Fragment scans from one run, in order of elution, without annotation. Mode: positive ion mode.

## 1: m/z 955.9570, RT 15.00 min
525.1793,2
581.2423,28
582.2457,8
637.3046,100
638.3080,35
639.3101,7

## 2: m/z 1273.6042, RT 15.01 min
581.2433,12
582.2466,4
637.3056,100
638.3091,37
639.3118,7
1273.6049,10

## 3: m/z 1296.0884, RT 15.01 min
637.3059,19
638.3091,9
654.3328,2
659.2877,100
659.7897,3
660.2910,34
661.2930,8
977.4390,4
977.9398,6
978.4417,3

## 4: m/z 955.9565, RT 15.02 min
525.1802,2
581.2438,27
582.2473,9
637.3055,100
638.3095,33
639.3124,9

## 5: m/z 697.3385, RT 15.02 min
147.1168,5
239.0464,3
295.1078,3
337.0244,15
393.0869,27
394.0901,4
469.1175,5
525.1811,23
526.1851,7
581.2434,54
582.2467,15
637.3054,100
638.3093,35
639.3109,7
659.2877,69
660.2906,7
697.3399,2

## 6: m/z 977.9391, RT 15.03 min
581.2432,6
637.3065,26
638.3101,12
639.3135,3
654.3308,7
659.2885,100
660.2916,39
661.2938,9
974.9576,3
977.9384,15

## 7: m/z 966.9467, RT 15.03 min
581.2426,26
582.2471,10
637.3048,100
638.3088,34
639.3129,10
654.3342,10
659.2877,59
660.2914,20
661.2953,5
966.9495,7

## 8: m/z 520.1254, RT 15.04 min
71.0858,4
95.0853,4
109.1008,4
197.9670,39
199.9650,35
242.2474,5
276.8858,50
277.8880,4
278.8835,100
279.8878,7
280.8814,43
293.9124,9
295.9104,16
297.9086,6
518.1255,44
520.1236,89

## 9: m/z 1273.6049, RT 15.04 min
581.2425,39
582.2452,12
637.3047,100
638.3080,35
639.3105,7
1273.6036,10

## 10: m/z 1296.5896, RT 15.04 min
637.3042,16
638.3080,9
639.3128,2
659.2864,100
659.7891,2
660.2902,36
661.2924,8
977.4381,4
977.9402,5
978.4396,2
1296.5917,4

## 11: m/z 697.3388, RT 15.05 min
147.1166,6
239.0453,4
337.0240,14
393.0857,27
394.0909,4
469.1169,4
525.1809,24
526.1849,7
581.2424,52
582.2458,19
583.2495,3
637.3054,100
638.3084,34
639.3123,7
659.2875,75
660.2899,10
697.3373,3

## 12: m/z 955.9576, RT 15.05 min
581.2424,29
582.2458,11
583.2493,2
637.3049,100
638.3088,36
639.3113,9

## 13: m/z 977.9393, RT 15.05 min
581.2437,4
637.3056,25
638.3092,11
654.3322,7
659.2871,100
660.2906,34
661.2919,8
977.9393,15

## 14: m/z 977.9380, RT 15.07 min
581.2421,4
637.3054,22
638.3076,9
654.3324,7
659.2874,100
660.2912,30
661.2921,9
977.9404,14

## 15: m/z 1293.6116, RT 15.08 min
637.3052,28
638.3095,12
639.3131,2
654.3330,5
659.2874,100
659.7878,3
660.2912,32
661.2926,5
977.4392,3
977.9396,3
978.4396,2

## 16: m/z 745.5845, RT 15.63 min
168.0778,24
184.0733,54
185.0767,4
254.1451,3
267.2690,5
341.3046,8
381.2978,61
382.3012,100
383.3036,79
384.3072,18
387.2761,4
433.2460,3
507.2834,3
566.4297,23
566.9315,17
567.4297,12
567.9309,8
568.4293,4

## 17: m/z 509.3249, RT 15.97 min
85.0284,100
124.0868,8
144.1013,9
167.0927,14
509.3246,20

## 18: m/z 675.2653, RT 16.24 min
184.0730,7
407.1414,42
408.1445,7
535.5071,5
675.2640,100

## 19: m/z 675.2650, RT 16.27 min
184.0730,25
407.1420,37
408.1448,10
535.5073,6
675.2635,100

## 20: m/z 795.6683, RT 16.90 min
146.9817,5
184.0731,15
409.3286,100
410.3322,26
411.3351,3

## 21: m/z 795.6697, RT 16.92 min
146.9814,6
184.0732,15
409.3286,100
410.3319,24
411.3352,3

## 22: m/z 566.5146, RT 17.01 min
85.0285,53
124.0874,10
144.1022,5
566.5148,100

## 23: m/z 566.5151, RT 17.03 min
85.0284,90
86.0313,5
124.0869,13
144.1026,8
566.5135,100

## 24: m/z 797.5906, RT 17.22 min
86.0968,4
146.9816,17
184.0730,100
797.5859,32

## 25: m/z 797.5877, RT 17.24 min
86.0964,6
146.9816,13
184.0730,100
185.0776,5
797.5875,25

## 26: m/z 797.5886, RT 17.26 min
86.0968,5
146.9813,13
184.0733,100
797.5838,15

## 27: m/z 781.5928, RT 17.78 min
146.9812,4
168.0772,2
184.0733,43
185.0763,6
186.0778,2
204.0420,8
244.0789,3
352.9667,3
777.6213,3
778.6207,4
781.5915,100

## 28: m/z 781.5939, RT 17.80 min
146.9818,3
184.0739,42
185.0769,7
186.0776,3
204.0424,7
244.0784,4
777.6163,3
778.6226,4
781.5928,100

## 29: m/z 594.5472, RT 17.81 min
85.0285,60
144.1025,5
594.5461,100

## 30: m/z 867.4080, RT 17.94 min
184.0731,26
533.2539,51
534.2567,10
592.2675,49
593.2747,100
594.2792,18
595.2818,3
865.4077,10
867.4061,20

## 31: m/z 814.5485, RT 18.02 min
162.1125,100
163.1154,7
184.0733,47
537.2486,3
811.6016,30
812.6053,20

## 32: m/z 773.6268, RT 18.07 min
86.0963,3
124.9996,3
126.0547,4
138.0542,6
168.0740,3
184.0730,100
185.0750,4
186.0765,4
204.0863,18
570.5424,4

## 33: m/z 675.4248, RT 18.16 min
119.0856,11
120.0893,4
184.0735,3
655.4474,3
675.4230,100

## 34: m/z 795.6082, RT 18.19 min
144.1025,7
146.1177,4
146.9809,3
184.0733,23
795.6071,100

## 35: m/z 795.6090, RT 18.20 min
144.1020,4
184.0735,18
244.0790,3
795.6060,100

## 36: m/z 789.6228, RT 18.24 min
126.0543,5
132.1020,3
138.0544,6
168.0659,4
184.0731,100
185.0762,4
186.0760,4
204.0863,25
586.5392,4
789.6190,6

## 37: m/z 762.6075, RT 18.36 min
184.0730,100
185.0763,6
204.0869,6
254.2475,7
600.5568,14
601.5613,5
762.6032,18

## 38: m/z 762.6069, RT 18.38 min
168.0783,5
184.0733,100
185.0769,7
236.2369,4
254.2481,6
600.5561,14
601.5601,5
762.6024,17

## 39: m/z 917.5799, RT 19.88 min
480.2493,6
503.2444,14
504.2472,6
521.2538,12
552.2722,20
553.2761,7
565.2462,25
566.2480,7
579.2596,62
580.2649,28
581.2695,7
606.2452,10
607.2546,34
608.2572,10
639.2810,47
640.2843,20
799.5506,6
800.5563,5
885.5507,8
886.5530,7
917.5771,100

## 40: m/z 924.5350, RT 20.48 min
565.2002,9
583.2101,11
584.2090,5
585.2093,6
593.1942,18
594.1985,6
595.1929,7
625.2209,100
626.2237,50
627.2197,48
628.2204,17
642.2231,10
643.2314,31
644.2327,14
645.2284,16
646.2336,4
903.5182,7
921.5291,55
922.5324,43
924.5297,16

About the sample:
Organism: Suberea (sponge)
This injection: extract: dichloromethane-methanol (1:1); method: C18 reversed phase, positive ESI, Bruker ImpactII Qq-TOF; material: frozen sponge tissue; setting: Solomon Islands
Title: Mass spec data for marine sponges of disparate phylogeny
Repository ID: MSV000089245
